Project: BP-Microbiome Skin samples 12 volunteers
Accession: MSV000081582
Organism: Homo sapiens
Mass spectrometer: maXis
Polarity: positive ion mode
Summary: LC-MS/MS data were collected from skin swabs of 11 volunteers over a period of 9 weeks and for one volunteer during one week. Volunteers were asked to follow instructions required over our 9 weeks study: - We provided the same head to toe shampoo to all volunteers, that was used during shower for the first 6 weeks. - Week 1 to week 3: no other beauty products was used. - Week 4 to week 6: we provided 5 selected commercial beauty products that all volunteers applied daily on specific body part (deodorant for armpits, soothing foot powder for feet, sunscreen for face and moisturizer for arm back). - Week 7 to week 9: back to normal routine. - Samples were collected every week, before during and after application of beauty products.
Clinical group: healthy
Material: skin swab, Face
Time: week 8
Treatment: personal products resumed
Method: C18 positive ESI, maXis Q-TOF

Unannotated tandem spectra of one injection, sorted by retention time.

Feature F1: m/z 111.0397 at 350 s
74.9737 ... 56
79.0186 ... 75
88.0212 ... 71
97.0277 ... 100
98.9870 ... 56
99.0128 ... 51
100.0321 ... 58

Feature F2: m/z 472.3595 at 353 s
99.0463 ... 28
193.1508 ... 34
214.1249 ... 35
234.0499 ... 30
236.1452 ... 41
237.1628 ... 36
269.2105 ... 36
283.1710 ... 34
288.1638 ... 29
291.1547 ... 23
292.1256 ... 27
296.2239 ... 25
335.2119 ... 26
389.3028 ... 24
408.1809 ... 23
435.3172 ... 25
445.1237 ... 48
453.0775 ... 33
454.3575 ... 29
455.2296 ... 23
456.3075 ... 26
457.2975 ... 36
457.3995 ... 29
461.2339 ... 25
470.2819 ... 24
470.3184 ... 29
470.3897 ... 25
472.3632 ... 100

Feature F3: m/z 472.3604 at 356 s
95.0532 ... 41
114.1194 ... 36
121.1038 ... 100
132.1040 ... 34
133.0677 ... 39
155.0978 ... 38
171.0377 ... 53
174.9781 ... 36
175.0728 ... 52
186.1019 ... 42
191.1088 ... 39
233.1527 ... 38
236.1494 ... 64
237.1511 ... 46
271.2101 ... 36
283.1741 ... 35
296.1894 ... 37
319.1539 ... 36
336.1913 ... 45
391.2386 ... 34
404.2540 ... 34
419.2675 ... 34
445.1946 ... 41
453.3140 ... 36
454.3696 ... 35
457.2206 ... 37
457.3438 ... 37
472.3602 ... 60

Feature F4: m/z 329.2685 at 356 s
79.0008 ... 69
95.0803 ... 58
99.1273 ... 64
107.0831 ... 52
112.0835 ... 82
129.0578 ... 63
149.0601 ... 63
149.0842 ... 40
157.1171 ... 46
163.0807 ... 96
164.0774 ... 69
174.0301 ... 73
185.0917 ... 52
210.1523 ... 51
213.0440 ... 55
217.1402 ... 100
219.1662 ... 57
221.0389 ... 69
225.1811 ... 69
231.2231 ... 60
245.1443 ... 54
248.2604 ... 65
263.1163 ... 56
267.1625 ... 71
273.1451 ... 60
295.2220 ... 43
311.2238 ... 47
319.1681 ... 67

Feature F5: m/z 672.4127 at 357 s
103.0365 ... 38
151.0739 ... 37
163.0528 ... 37
176.9453 ... 42
184.1166 ... 47
203.1567 ... 60
240.2573 ... 37
246.1787 ... 42
256.1432 ... 46
261.1144 ... 43
310.1760 ... 49
311.2062 ... 38
331.2832 ... 100
356.9017 ... 40
373.2333 ... 52
387.2068 ... 49
404.2020 ... 38
431.2293 ... 43
441.2730 ... 42
461.6947 ... 39
485.2677 ... 48
526.2599 ... 40
604.9584 ... 46
617.3525 ... 39
637.2729 ... 38
637.3934 ... 52
670.3922 ... 40
672.4059 ... 45

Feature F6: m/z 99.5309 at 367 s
88.0235 ... 100
97.0267 ... 56
99.5316 ... 40

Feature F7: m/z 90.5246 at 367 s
79.0167 ... 22
88.0233 ... 100

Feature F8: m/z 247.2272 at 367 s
85.1043 ... 83
89.0611 ... 89
91.0532 ... 49
95.0474 ... 35
108.0873 ... 75
153.0916 ... 66
161.1293 ... 76
185.2000 ... 66
187.9834 ... 81
203.1285 ... 34
218.1433 ... 70
230.1544 ... 86
243.0727 ... 100

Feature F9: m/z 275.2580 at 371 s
89.0630 ... 61
90.9775 ... 33
106.9126 ... 18
107.0711 ... 100
124.1240 ... 30
128.1562 ... 29
155.1599 ... 25
214.9141 ... 25
221.1161 ... 16
223.1367 ... 28
231.1509 ... 42
235.1668 ... 28
241.2200 ... 32
259.2198 ... 37
273.1685 ... 35

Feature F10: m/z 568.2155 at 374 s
95.0843 ... 24
133.0999 ... 16
136.0795 ... 24
149.0604 ... 100
150.0690 ... 25
151.0740 ... 15
153.0892 ... 20
193.0816 ... 75
194.0897 ... 22
214.9897 ... 24
231.1749 ... 17
247.2030 ... 19
283.1341 ... 16
291.2156 ... 21
333.1730 ... 18
341.1056 ... 52
342.1026 ... 31
354.2891 ... 17
361.1244 ... 17
365.1399 ... 16
379.1830 ... 17
399.1822 ... 18
400.2672 ... 16
433.2589 ... 18
441.0604 ... 17
499.0095 ... 17
539.0284 ... 17
565.3622 ... 18

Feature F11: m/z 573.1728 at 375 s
101.0646 ... 64
123.0411 ... 55
133.1015 ... 51
135.0450 ... 49
139.0735 ... 51
168.1152 ... 56
213.0036 ... 55
223.1693 ... 63
225.1605 ... 51
230.1093 ... 58
234.0888 ... 69
263.1231 ... 54
263.1811 ... 47
277.2253 ... 48
283.1710 ... 75
295.1096 ... 65
303.2172 ... 56
308.2677 ... 48
309.1724 ... 73
321.2388 ... 48
341.2296 ... 49
352.2007 ... 47
365.1378 ... 53
427.1210 ... 58
458.2801 ... 49
559.3818 ... 53
570.4948 ... 67
573.1703 ... 100

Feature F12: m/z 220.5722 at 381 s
77.0395 ... 34
90.9755 ... 32
104.8648 ... 15
105.0350 ... 100
113.0622 ... 25
161.0007 ... 34
161.0335 ... 27
163.0780 ... 60
187.0252 ... 34
200.0548 ... 31
200.9810 ... 22
209.0645 ... 12
209.0932 ... 28
212.9803 ... 20
215.0188 ... 30
218.0684 ... 33

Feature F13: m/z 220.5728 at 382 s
90.9755 ... 34
105.0340 ... 100
105.0502 ... 39
121.1039 ... 34
157.0525 ... 56
160.9882 ... 27
163.1443 ... 26
179.0009 ... 31
197.0161 ... 50
198.0188 ... 31
207.1002 ... 36
209.0645 ... 42
215.0186 ... 40
215.0256 ... 30
218.0612 ... 45

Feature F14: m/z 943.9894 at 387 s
242.0759 ... 36
249.1071 ... 36
283.1743 ... 39
303.2240 ... 48
386.2064 ... 41
451.2893 ... 37
455.3186 ... 36
489.3405 ... 47
498.3525 ... 43
507.3080 ... 36
517.2244 ... 43
526.2559 ... 40
531.2547 ... 49
532.2653 ... 100
541.2369 ... 41
545.2587 ... 37
575.2832 ... 56
609.3724 ... 55
627.3759 ... 40
671.1239 ... 44
674.0574 ... 51
758.5687 ... 43
807.3515 ... 43
851.3088 ... 37
856.5604 ... 38
898.4025 ... 43
917.2639 ... 43
943.9943 ... 60

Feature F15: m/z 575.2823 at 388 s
90.9774 ... 5
109.1045 ... 7
115.0728 ... 5
121.0688 ... 4
127.0781 ... 5
153.0891 ... 5
159.9908 ... 6
207.1316 ... 7
225.1663 ... 6
239.1464 ... 5
240.0911 ... 5
242.1407 ... 5
265.1098 ... 5
301.2712 ... 5
307.2632 ... 5
325.2054 ... 4
327.2199 ... 4
382.0918 ... 6
447.2693 ... 5
455.3341 ... 8
467.2990 ... 5
495.3224 ... 11
495.3776 ... 7
496.4294 ... 4
498.4411 ... 6
523.3093 ... 6
529.3704 ... 4
575.2836 ... 100

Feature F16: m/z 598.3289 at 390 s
100.1136 ... 6
127.0715 ... 5
133.0851 ... 7
166.0877 ... 5
175.1072 ... 5
177.1122 ... 5
200.1562 ... 5
206.9344 ... 5
228.2074 ... 6
301.1541 ... 4
313.0153 ... 5
339.1544 ... 5
367.2742 ... 5
369.3115 ... 6
386.9218 ... 5
407.1696 ... 5
469.2222 ... 5
473.3522 ... 6
517.3717 ... 100
517.4484 ... 5
518.3102 ... 4
518.3746 ... 31
519.3782 ... 10
525.2852 ... 4
531.2478 ... 7
579.2746 ... 5
582.4319 ... 5
596.3115 ... 7

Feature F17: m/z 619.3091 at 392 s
95.0843 ... 7
105.0726 ... 5
132.9899 ... 4
135.1236 ... 5
159.0794 ... 5
175.1203 ... 5
177.1122 ... 6
182.1181 ... 4
247.1281 ... 5
248.9127 ... 5
287.1566 ... 7
293.2344 ... 5
301.1472 ... 5
307.1554 ... 5
311.2031 ... 5
317.1757 ... 5
341.2516 ... 5
366.2805 ... 6
393.9766 ... 5
416.2532 ... 5
491.3172 ... 5
495.3811 ... 5
499.3641 ... 18
539.3586 ... 6
539.4152 ... 12
560.2850 ... 5
576.1545 ... 5
619.3089 ... 100

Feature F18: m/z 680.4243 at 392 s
89.0647 ... 12
133.0887 ... 28
169.1996 ... 11
175.0940 ... 9
177.1042 ... 10
185.1325 ... 10
213.2329 ... 14
233.1530 ... 13
239.1527 ... 11
257.2360 ... 10
291.1920 ... 12
301.2799 ... 10
302.2729 ... 11
367.2094 ... 10
387.2407 ... 11
395.1786 ... 11
427.3047 ... 11
449.3405 ... 11
524.2787 ... 12
530.3638 ... 10
547.4102 ... 10
595.9814 ... 10
600.4694 ... 100
601.4696 ... 41
602.4800 ... 20
609.5002 ... 12
677.3376 ... 16
677.3919 ... 10

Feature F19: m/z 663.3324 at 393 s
119.0887 ... 7
133.0862 ... 8
225.1933 ... 7
232.1220 ... 10
239.0904 ... 8
298.2083 ... 8
307.1553 ... 9
307.2250 ... 8
327.1913 ... 7
345.1553 ... 10
348.3166 ... 7
367.2399 ... 7
377.1961 ... 8
395.2639 ... 10
419.2395 ... 8
445.1909 ... 8
455.0006 ... 8
477.2267 ... 7
487.2841 ... 8
500.3783 ... 10
541.3804 ... 7
543.3865 ... 13
544.3967 ... 13
549.6170 ... 10
562.4031 ... 11
601.3463 ... 7
661.4478 ... 7
663.3357 ... 100

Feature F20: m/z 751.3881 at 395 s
151.0985 ... 26
161.1294 ... 18
169.2000 ... 20
173.0927 ... 19
193.0845 ... 19
232.1190 ... 17
243.2123 ... 17
289.0655 ... 19
353.2797 ... 20
365.2767 ... 21
368.2472 ... 20
369.2502 ... 18
392.9867 ... 22
395.1888 ... 20
397.2623 ... 21
442.3432 ... 17
461.2724 ... 21
503.2952 ... 18
528.2690 ... 20
631.4236 ... 18
649.4526 ... 21
651.4659 ... 19
655.3660 ... 19
665.8300 ... 19
671.4864 ... 19
697.4881 ... 19
749.3983 ... 33
751.3864 ... 100

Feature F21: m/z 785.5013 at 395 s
97.0993 ... 17
127.1499 ... 16
131.0757 ... 21
133.0839 ... 31
177.1107 ... 18
219.1193 ... 16
221.1367 ... 19
227.1365 ... 16
265.2006 ... 15
321.1247 ... 16
363.0537 ... 15
376.2392 ... 19
389.1420 ... 16
413.8029 ... 15
415.1789 ... 17
453.2467 ... 20
487.3681 ... 17
503.3086 ... 16
504.2098 ... 16
514.3035 ... 16
625.3162 ... 15
688.5175 ... 100
688.5980 ... 18
689.5281 ... 52
690.5230 ... 15
693.4752 ... 19
742.4054 ... 15
747.5491 ... 15

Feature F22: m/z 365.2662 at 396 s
111.0798 ... 54
123.1249 ... 95
135.1119 ... 62
157.0798 ... 62
158.9666 ... 72
195.1229 ... 62
223.1307 ... 62
229.7927 ... 74
235.2216 ... 46
249.1824 ... 57
251.1696 ... 51
256.1944 ... 33
257.1913 ... 40
259.1653 ... 46
277.2147 ... 72
305.2177 ... 93
306.2466 ... 59
323.1844 ... 56
329.2802 ... 49
344.4096 ... 51
344.8820 ... 51
347.2155 ... 57
349.2707 ... 46
351.2313 ... 48
363.2516 ... 53
365.2630 ... 100

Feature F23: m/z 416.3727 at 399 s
96.8565 ... 59
115.0814 ... 81
123.1205 ... 90
139.1414 ... 57
140.0692 ... 66
153.1064 ... 72
174.0565 ... 89
177.1126 ... 49
183.1013 ... 53
205.1936 ... 53
271.1514 ... 56
272.8563 ... 59
283.2747 ... 66
285.2656 ... 64
292.2377 ... 64
297.2832 ... 100
297.3300 ... 64
298.3078 ... 76
323.1584 ... 50
337.1509 ... 53
350.8923 ... 54
365.2539 ... 57
383.3332 ... 54
386.1517 ... 61
397.2939 ... 62
399.2617 ... 66
400.8163 ... 67
405.7145 ... 52

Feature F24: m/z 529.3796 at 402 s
89.0587 ... 100
93.0732 ... 52
111.0753 ... 43
127.1498 ... 40
130.0987 ... 47
144.0759 ... 47
153.1236 ... 39
163.0730 ... 46
177.1078 ... 81
189.1681 ... 38
203.1511 ... 49
232.1249 ... 49
240.1557 ... 39
255.2151 ... 42
258.2507 ... 38
307.1760 ... 40
314.2367 ... 43
319.9323 ... 39
338.2394 ... 41
415.2947 ... 75
416.9467 ... 46
428.2664 ... 38
428.7528 ... 45
433.3250 ... 54
473.1702 ... 39
520.8519 ... 46
521.3591 ... 41
527.3304 ... 50

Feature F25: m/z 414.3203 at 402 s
124.1150 ... 46
127.1520 ... 39
133.0861 ... 31
140.0668 ... 30
146.1161 ... 38
163.1189 ... 30
173.1266 ... 34
177.1464 ... 55
207.1745 ... 32
209.1161 ... 57
271.1588 ... 40
272.1605 ... 39
273.1846 ... 34
283.2620 ... 82
297.2850 ... 45
317.9548 ... 39
318.6996 ... 48
320.2488 ... 30
325.2128 ... 37
333.3224 ... 38
335.2263 ... 35
340.2899 ... 34
345.2428 ... 33
353.2608 ... 45
395.1846 ... 30
397.2185 ... 36
397.2970 ... 100
412.3542 ... 33

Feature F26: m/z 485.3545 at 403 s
89.0705 ... 24
90.0525 ... 26
97.0993 ... 25
102.0663 ... 31
124.0819 ... 30
133.0853 ... 78
175.0992 ... 24
177.1121 ... 23
199.1252 ... 24
219.1163 ... 27
221.1380 ... 68
226.9538 ... 29
254.1398 ... 25
287.1826 ... 24
291.7282 ... 30
294.2058 ... 29
315.1360 ... 30
315.1925 ... 24
321.2102 ... 24
362.7318 ... 28
371.2239 ... 25
384.2296 ... 27
392.7502 ... 32
395.2243 ... 30
468.8216 ... 24
476.8374 ... 100
477.3354 ... 43
477.5002 ... 27

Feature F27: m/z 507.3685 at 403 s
89.0592 ... 45
107.0832 ... 58
119.0865 ... 53
121.0623 ... 41
133.0850 ... 36
134.0856 ... 42
135.0981 ... 40
140.0716 ... 100
142.0952 ... 45
175.1413 ... 37
177.1108 ... 89
188.1006 ... 40
213.1109 ... 41
239.1434 ... 40
285.2240 ... 48
301.2644 ... 36
320.2169 ... 41
327.2165 ... 41
351.1978 ... 40
389.9620 ... 48
399.2538 ... 44
414.7618 ... 37
419.2231 ... 37
495.4544 ... 39
496.9778 ... 43
499.3471 ... 92
501.3437 ... 37
505.3219 ... 45

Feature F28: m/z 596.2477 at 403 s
97.0953 ... 20
105.0318 ... 23
133.0864 ... 32
147.0090 ... 25
149.0606 ... 100
159.0769 ... 21
163.0752 ... 100
164.0810 ... 39
165.0798 ... 21
193.0869 ... 22
194.0829 ... 20
211.1074 ... 23
222.1163 ... 21
258.8421 ... 22
299.2631 ... 23
315.1784 ... 20
325.2354 ... 25
341.1023 ... 47
342.1059 ... 37
347.1858 ... 24
371.2201 ... 20
409.3142 ... 21
503.3977 ... 23
528.3832 ... 22
571.8582 ... 24
579.2356 ... 25
583.4365 ... 26
593.3338 ... 22

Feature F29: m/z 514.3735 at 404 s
89.0667 ... 66
113.1320 ... 51
127.1454 ... 54
133.0826 ... 50
177.1147 ... 83
203.1456 ... 58
207.1116 ... 57
209.1220 ... 69
220.9357 ... 56
221.1396 ... 63
230.1545 ... 62
254.1461 ... 56
273.9937 ... 60
276.1532 ... 52
283.1925 ... 50
290.0634 ... 62
295.6835 ... 63
301.2644 ... 50
327.1960 ... 76
406.7563 ... 52
415.2721 ... 68
474.2391 ... 51
476.8445 ... 59
495.3871 ... 88
505.8763 ... 100
508.8449 ... 53
512.3223 ... 56
512.4160 ... 78

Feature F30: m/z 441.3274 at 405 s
85.1026 ... 36
87.0465 ... 46
89.0584 ... 100
97.1013 ... 34
99.0463 ... 38
102.0643 ... 35
108.0936 ... 43
111.0715 ... 33
124.0775 ... 39
131.0689 ... 39
133.0855 ... 36
146.0874 ... 36
175.0993 ... 48
203.1343 ... 48
212.1370 ... 39
243.1486 ... 64
265.1586 ... 43
272.1968 ... 41
277.1023 ... 36
331.0576 ... 40
340.2138 ... 39
341.2164 ... 89
348.7227 ... 51
383.1809 ... 37
396.2210 ... 34
423.3444 ... 41
425.3005 ... 34
435.2998 ... 80

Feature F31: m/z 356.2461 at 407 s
80.0700 ... 35
83.0936 ... 30
113.1341 ... 30
121.0711 ... 24
131.0552 ... 27
140.0692 ... 24
147.1127 ... 25
159.1145 ... 27
161.0941 ... 27
170.1032 ... 25
177.1280 ... 30
177.1703 ... 23
197.2252 ... 27
197.2446 ... 33
220.9449 ... 25
224.9428 ... 29
229.1608 ... 27
237.1555 ... 24
259.2641 ... 100
276.2895 ... 47
293.2052 ... 24
294.2121 ... 29
295.2251 ... 27
313.1700 ... 22
324.2923 ... 39
338.3420 ... 44
346.2827 ... 35
354.3492 ... 22

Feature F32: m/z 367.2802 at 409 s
161.1017 ... 14
163.0758 ... 19
174.9731 ... 18
177.1122 ... 11
191.0678 ... 10
199.1197 ... 21
207.1518 ... 18
223.0417 ... 17
231.9252 ... 5
234.1375 ... 12
247.0750 ... 17
251.9547 ... 21
255.1010 ... 16
273.2538 ... 15
305.2595 ... 13
309.2808 ... 17
314.2686 ... 19
329.2082 ... 16
353.2648 ... 13
364.1948 ... 3
365.0983 ... 19
365.1436 ... 13
365.2650 ... 19
367.2812 ... 100

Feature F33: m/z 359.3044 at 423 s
81.0692 ... 36
109.1040 ... 34
109.1190 ... 49
121.1016 ... 47
135.0195 ... 32
141.0898 ... 33
147.1166 ... 30
153.1064 ... 39
163.0772 ... 85
164.0775 ... 48
167.1268 ... 30
171.1340 ... 32
189.1681 ... 52
201.1641 ... 30
203.1710 ... 30
213.1369 ... 36
215.1758 ... 40
224.1265 ... 32
278.2150 ... 30
298.0502 ... 30
300.2886 ... 35
302.8225 ... 33
316.2994 ... 37
323.2538 ... 34
331.1875 ... 34
340.3538 ... 42
344.1587 ... 31
359.3010 ... 100

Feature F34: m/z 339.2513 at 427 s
97.0640 ... 21
107.0832 ... 26
120.0910 ... 31
135.0797 ... 25
143.0019 ... 21
149.9888 ... 19
163.1139 ... 23
179.1073 ... 27
195.1397 ... 19
199.0272 ... 15
207.0975 ... 17
235.1059 ... 16
258.1168 ... 20
264.1367 ... 26
264.1948 ... 13
265.9037 ... 10
297.1794 ... 25
298.1912 ... 22
299.9445 ... 6
300.2097 ... 6
301.3716 ... 3
305.2387 ... 17
307.3366 ... 3
315.1821 ... 27
317.1510 ... 19
337.1035 ... 25
337.1913 ... 17
339.2556 ... 100

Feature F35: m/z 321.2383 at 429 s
89.0686 ... 19
93.9016 ... 10
157.1945 ... 10
175.1124 ... 21
203.1229 ... 20
219.9734 ... 20
249.1447 ... 10
277.1815 ... 25
280.7875 ... 27
291.9761 ... 3
302.2831 ... 21
305.2142 ... 22
318.7565 ... 7
319.2170 ... 29
321.2385 ... 100

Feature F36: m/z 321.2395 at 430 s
110.0993 ... 7
150.1006 ... 28
151.0422 ... 18
169.0960 ... 20
258.9092 ... 26
259.1268 ... 20
264.0959 ... 15
273.0139 ... 20
273.1847 ... 17
277.1815 ... 19
277.2179 ... 15
277.2444 ... 19
279.1376 ... 26
279.1974 ... 13
301.1747 ... 23
303.1755 ... 19
303.2949 ... 22
319.2227 ... 38
321.2415 ... 100

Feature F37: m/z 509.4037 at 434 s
85.1044 ... 34
87.0502 ... 40
89.0589 ... 73
111.1196 ... 37
121.0995 ... 32
127.0781 ... 33
131.0734 ... 29
133.0859 ... 84
140.0669 ... 34
149.1378 ... 39
150.0983 ... 30
153.1236 ... 35
161.1219 ... 33
175.0835 ... 34
177.1099 ... 82
183.2126 ... 56
197.9208 ... 30
223.1455 ... 39
229.1844 ... 29
230.1394 ... 33
238.7439 ... 36
239.1600 ... 47
255.2306 ... 47
283.1793 ... 34
327.1963 ... 61
387.2072 ... 35
429.2934 ... 34
509.4099 ... 100

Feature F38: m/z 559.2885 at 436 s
125.0425 ... 14
127.1072 ... 12
134.0902 ... 14
145.1038 ... 14
163.1468 ... 14
177.1676 ... 11
201.1162 ... 11
203.1278 ... 11
213.1428 ... 13
223.0861 ... 12
265.1390 ... 13
301.2126 ... 12
304.1420 ... 14
306.2152 ... 14
357.2851 ... 12
406.3193 ... 13
439.3333 ... 17
453.3439 ... 11
457.3101 ... 15
477.3133 ... 18
479.3356 ... 11
479.3987 ... 21
480.3496 ... 11
488.2724 ... 11
513.1993 ... 12
543.4219 ... 14
557.4414 ... 11
559.2863 ... 100

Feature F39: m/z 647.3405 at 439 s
125.0982 ... 10
128.9518 ... 8
160.9554 ... 9
186.9465 ... 8
237.0775 ... 9
249.1856 ... 10
256.9618 ... 10
263.2360 ... 12
265.0938 ... 12
285.2992 ... 8
304.1283 ... 10
307.2215 ... 9
347.2674 ... 8
374.2368 ... 9
392.2344 ... 11
397.6943 ... 17
427.3293 ... 8
445.2455 ... 11
455.3230 ... 8
508.8720 ... 13
527.3928 ... 25
529.3885 ... 8
567.3849 ... 12
567.4316 ... 8
568.4503 ... 11
585.9393 ... 9
619.8749 ... 8
647.3396 ... 100

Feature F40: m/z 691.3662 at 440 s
175.0756 ... 10
193.1232 ... 11
207.1031 ... 11
217.1375 ... 9
233.1378 ... 9
258.2285 ... 9
264.1334 ... 9
311.1715 ... 9
319.7974 ... 9
335.2592 ... 9
337.1064 ... 9
347.2469 ... 9
424.2200 ... 11
478.2390 ... 10
523.3641 ... 9
571.4129 ... 15
571.4600 ... 9
572.4219 ... 17
586.3821 ... 9
589.4332 ... 9
589.5056 ... 12
590.4279 ... 10
592.4487 ... 14
594.8705 ... 9
619.9541 ... 9
657.4390 ... 9
671.8864 ... 11
691.3652 ... 100

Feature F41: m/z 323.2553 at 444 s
98.1029 ... 25
149.0917 ... 14
171.0171 ... 23
177.1307 ... 18
205.1196 ... 24
219.2165 ... 21
234.1314 ... 27
260.2097 ... 14
277.2148 ... 23
281.1142 ... 17
286.1528 ... 27
289.0217 ... 7
303.2449 ... 26
305.2387 ... 7
321.2410 ... 51
323.2528 ... 100

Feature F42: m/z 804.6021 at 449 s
89.0611 ... 26
133.0827 ... 21
135.1004 ... 22
141.1678 ... 25
149.0941 ... 25
161.0588 ... 26
177.1105 ... 32
214.0318 ... 21
285.2723 ... 22
311.1928 ... 24
325.1556 ... 20
329.1981 ... 38
353.2162 ... 19
377.2424 ... 22
383.2859 ... 24
391.2782 ... 23
443.1882 ... 20
470.3725 ... 20
492.2869 ... 19
553.0197 ... 20
568.4548 ... 20
690.6796 ... 25
734.2328 ... 24
785.5284 ... 22
787.5724 ... 26
790.8248 ... 20
802.5087 ... 29
804.6033 ... 100

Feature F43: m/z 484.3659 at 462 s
85.1017 ... 48
89.0600 ... 100
90.0620 ... 71
111.0757 ... 33
144.0736 ... 31
149.0601 ... 61
177.1160 ... 66
199.1309 ... 37
210.1147 ... 34
211.2432 ... 32
219.2081 ... 32
221.1354 ... 34
234.1436 ... 36
243.1442 ... 34
266.1695 ... 35
281.2475 ... 44
315.2314 ... 36
362.2203 ... 61
373.2135 ... 33
383.3245 ... 41
404.3185 ... 31
427.2882 ... 32
476.3463 ... 64
476.8461 ... 59
478.8375 ... 49
481.2922 ... 40
482.2994 ... 32
484.3641 ... 46

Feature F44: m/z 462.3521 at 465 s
85.0988 ... 43
133.0883 ... 79
133.8462 ... 38
140.0639 ... 47
142.0856 ... 52
149.0988 ... 45
166.0991 ... 59
177.1146 ... 38
177.1675 ... 48
188.1551 ... 64
199.1335 ... 39
217.0992 ... 41
245.1475 ... 59
295.2631 ... 57
340.2147 ... 100
341.7105 ... 40
348.7245 ... 76
351.2050 ... 54
363.2618 ... 42
388.3422 ... 41
389.2476 ... 41
445.8409 ... 51
446.3360 ... 42
447.3155 ... 39
453.2676 ... 48
453.8417 ... 85
454.3432 ... 40
456.8085 ... 44

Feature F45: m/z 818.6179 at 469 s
89.0572 ... 29
110.9543 ... 31
114.1387 ... 33
133.0890 ... 31
177.1149 ... 40
221.1408 ... 44
296.9637 ... 33
301.2098 ... 36
319.1510 ... 28
323.2410 ... 29
339.2791 ... 29
347.2603 ... 39
348.2538 ... 31
367.1869 ... 29
383.1773 ... 47
433.1395 ... 27
437.2243 ... 29
497.3684 ... 61
505.3895 ... 30
511.0721 ... 30
537.9266 ... 29
704.3307 ... 29
711.4922 ... 28
736.5463 ... 31
739.4193 ... 37
814.6044 ... 29
816.4494 ... 32
818.6164 ... 100

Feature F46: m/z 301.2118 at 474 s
90.0639 ... 21
107.0894 ... 20
119.0888 ... 16
130.0626 ... 9
159.1146 ... 23
161.1245 ... 15
183.1014 ... 11
184.9082 ... 10
219.1253 ... 16
219.2166 ... 14
240.2269 ... 23
257.3062 ... 14
276.2657 ... 10
283.1860 ... 23
285.2289 ... 20
288.0358 ... 18
301.2129 ... 100

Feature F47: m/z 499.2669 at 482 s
107.0853 ... 38
109.1046 ... 45
124.0775 ... 44
133.0793 ... 40
133.1045 ... 48
149.0553 ... 27
156.1048 ... 38
157.0824 ... 30
161.0967 ... 37
183.1013 ... 37
203.0267 ... 29
203.1796 ... 29
208.1085 ... 36
215.1735 ... 29
217.1317 ... 33
258.1870 ... 38
280.2316 ... 30
311.2627 ... 36
313.2615 ... 34
377.3390 ... 35
381.2609 ... 35
441.2527 ... 27
463.3798 ... 35
465.3503 ... 33
496.3507 ... 48
497.3106 ... 40
497.3539 ... 28
499.2618 ... 100

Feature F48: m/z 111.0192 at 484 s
88.0025 ... 64
97.0249 ... 38
98.0058 ... 86
99.9148 ... 86
100.0173 ... 79
102.0322 ... 76
106.0182 ... 72
109.0195 ... 100

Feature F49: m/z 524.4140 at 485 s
81.0710 ... 44
96.0911 ... 37
131.1053 ... 83
133.0885 ... 59
140.0693 ... 79
147.1187 ... 35
183.2063 ... 39
185.8853 ... 44
238.1485 ... 42
242.8468 ... 45
257.2488 ... 38
283.1745 ... 40
323.2408 ... 62
328.2171 ... 45
362.2286 ... 36
394.3082 ... 45
441.3423 ... 44
441.3723 ... 36
442.3662 ... 51
493.3728 ... 37
497.4036 ... 48
507.4385 ... 79
508.3790 ... 40
508.4238 ... 52
521.3401 ... 39
522.3605 ... 49
522.3803 ... 41
524.4152 ... 100

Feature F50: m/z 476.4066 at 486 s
79.9952 ... 44
81.0728 ... 51
89.0592 ... 47
93.0732 ... 56
95.0873 ... 44
97.0640 ... 45
105.0726 ... 51
109.1097 ... 41
121.0996 ... 80
122.1035 ... 46
125.0937 ... 42
151.1107 ... 40
153.1246 ... 79
154.0919 ... 41
171.1184 ... 46
173.1319 ... 41
189.1764 ... 53
195.1784 ... 80
197.2279 ... 40
201.1586 ... 61
202.1664 ... 46
239.1864 ... 39
251.2042 ... 43
263.2036 ... 42
309.2595 ... 59
309.2830 ... 39
474.2867 ... 60
474.3345 ... 100

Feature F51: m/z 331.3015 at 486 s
81.0155 ... 5
99.0646 ... 63
105.0343 ... 55
106.0223 ... 45
107.0667 ... 45
149.0604 ... 96
149.0819 ... 36
149.1426 ... 10
181.9652 ... 5
202.8821 ... 63
234.2043 ... 45
235.2124 ... 31
241.1550 ... 13
241.2044 ... 36
249.1133 ... 38
267.2310 ... 36
272.1475 ... 38
275.8725 ... 20
277.2080 ... 21
293.2785 ... 32
313.2931 ... 35
313.3248 ... 34
314.3002 ... 33
315.1255 ... 15
329.2369 ... 32
331.3036 ... 100
